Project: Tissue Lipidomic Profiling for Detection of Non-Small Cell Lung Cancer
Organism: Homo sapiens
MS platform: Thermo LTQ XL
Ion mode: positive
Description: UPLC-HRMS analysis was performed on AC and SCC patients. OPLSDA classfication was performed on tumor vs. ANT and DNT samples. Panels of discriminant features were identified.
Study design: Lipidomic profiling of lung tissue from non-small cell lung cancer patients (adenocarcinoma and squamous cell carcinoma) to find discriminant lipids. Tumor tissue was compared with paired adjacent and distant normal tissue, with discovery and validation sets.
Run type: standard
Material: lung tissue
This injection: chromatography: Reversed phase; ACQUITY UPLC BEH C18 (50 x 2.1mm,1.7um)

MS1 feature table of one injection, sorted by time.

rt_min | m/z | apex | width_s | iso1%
8.55 | 220.1058 | 9.6e4 | 14 | -
8.57 | 113.0713 | 1.5e5 | 61 | -
8.57 | 396.2592 | 1.2e5 | 22 | -
8.57 | 180.1019 | 9.4e4 | 32 | -
8.59 | 141.1638 | 1.5e5 | 282 | -
8.59 | 309.0191 | 1.2e5 | 11 | -
8.59 | 736.5427 | 1.1e5 | 25 | -
8.60 | 127.0867 | 1.0e5 | 31 | -
8.60 | 360.1329 | 1.0e5 | 15 | -
8.60 | 625.2366 | 9.5e4 | 9 | -
8.60 | 266.0134 | 9.3e4 | 19 | -
8.62 | 593.1251 | 1.1e5 | 9 | -
8.62 | 306.3001 | 1.0e5 | 6 | -
8.64 | 113.0601 | 1.3e5 | 127 | -
8.64 | 100.0762 | 1.3e5 | 172 | -
8.64 | 506.4247 | 1.2e5 | 42 | -
8.64 | 338.3629 | 1.1e5 | 9 | -
8.64 | 379.3013 | 8.5e4 | 11 | -
8.66 | 425.0610 | 1.1e5 | 6 | -
8.66 | 467.1941 | 1.1e5 | 18 | -
8.66 | 231.2512 | 8.8e4 | 14 | -
8.66 | 443.0356 | 8.5e4 | 11 | -
8.68 | 658.4116 | 1.6e5 | 11 | -
8.68 | 153.0910 | 9.2e4 | 36 | -
8.68 | 371.3157 | 8.8e4 | 6 | -
8.70 | 449.0579 | 1.2e5 | 45 | -
8.70 | 155.0815 | 1.0e5 | 20 | -
8.72 | 363.3296 | 1.0e5 | 8 | -
8.72 | 202.1077 | 9.3e4 | 8 | -
8.74 | 121.1246 | 2.8e5 | 19 | -
8.74 | 144.1747 | 1.3e5 | 35 | -
8.74 | 209.0964 | 1.2e5 | 42 | -
8.74 | 173.0807 | 1.2e5 | 12 | -
8.74 | 155.0702 | 1.1e5 | 26 | -
8.74 | 908.2386 | 1.1e5 | 6 | -
8.74 | 441.2975 | 1.1e5 | 69 | -
8.74 | 146.0812 | 1.0e5 | 25 | -
8.74 | 259.1346 | 9.8e4 | 8 | -
8.74 | 229.1799 | 8.9e4 | 14 | -
8.74 | 138.0662 | 8.9e4 | 11 | -
